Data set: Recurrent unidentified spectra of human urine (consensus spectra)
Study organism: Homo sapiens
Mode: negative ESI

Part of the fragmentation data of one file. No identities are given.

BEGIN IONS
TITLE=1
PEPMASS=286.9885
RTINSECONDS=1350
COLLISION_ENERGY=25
59.0135 1
76.0003 10
92.9278 2
96.9598 1
96.9905 6
156.8955 2
156.9954 1
168.9891 2
172.9766 1
187.9941 3
218.9824 1
229.0388 1
237.9910 12
241.9860 5
256.9894 3
271.1730 1
286.9877 100
END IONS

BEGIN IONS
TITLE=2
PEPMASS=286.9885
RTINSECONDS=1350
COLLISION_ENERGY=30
59.0135 3
76.0003 26
88.0001 1
89.0240 2
92.9277 6
96.9598 5
96.9905 14
111.0448 2
146.9609 1
156.8954 4
156.9954 4
168.9894 6
172.9768 2
187.9940 14
190.9874 2
223.1130 3
229.0389 3
237.9910 36
241.9861 7
256.9895 7
271.1729 2
286.9879 100
END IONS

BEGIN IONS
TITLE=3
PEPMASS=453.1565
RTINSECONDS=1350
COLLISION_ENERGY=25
385.1685 100
386.1719 16
453.1542 3
END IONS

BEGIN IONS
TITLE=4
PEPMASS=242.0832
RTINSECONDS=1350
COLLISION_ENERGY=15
146.9611 4
174.9561 46
242.0824 100
END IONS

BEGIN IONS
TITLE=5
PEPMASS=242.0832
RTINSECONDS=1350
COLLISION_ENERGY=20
146.9611 13
174.9561 31
225.1496 1
227.0589 3
242.0824 100
END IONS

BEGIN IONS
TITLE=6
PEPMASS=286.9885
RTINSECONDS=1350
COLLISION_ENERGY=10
92.9276 1
156.8955 1
218.8740 1
218.9825 1
286.9875 100
END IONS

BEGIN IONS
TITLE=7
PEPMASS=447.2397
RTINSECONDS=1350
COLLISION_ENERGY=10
242.9432 1
310.9309 1
447.2389 100
END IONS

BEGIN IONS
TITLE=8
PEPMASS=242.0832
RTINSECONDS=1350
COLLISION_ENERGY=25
114.9014 1
141.9056 1
146.9611 25
174.9560 17
181.1597 1
212.0842 1
225.1496 2
227.0589 18
242.0824 100
END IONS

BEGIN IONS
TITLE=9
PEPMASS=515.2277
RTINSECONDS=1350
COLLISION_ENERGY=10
242.9437 2
310.9316 1
378.9185 3
447.2391 5
515.2264 100
END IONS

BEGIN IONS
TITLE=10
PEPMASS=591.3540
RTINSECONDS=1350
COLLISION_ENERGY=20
113.0228 1
524.1612 1
591.3531 100
END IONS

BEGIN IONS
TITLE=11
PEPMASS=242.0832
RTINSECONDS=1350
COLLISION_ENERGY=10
174.9561 47
214.8863 1
242.0825 100
END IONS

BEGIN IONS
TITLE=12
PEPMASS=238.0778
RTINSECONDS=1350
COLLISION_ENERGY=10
102.9565 2
238.0775 100
END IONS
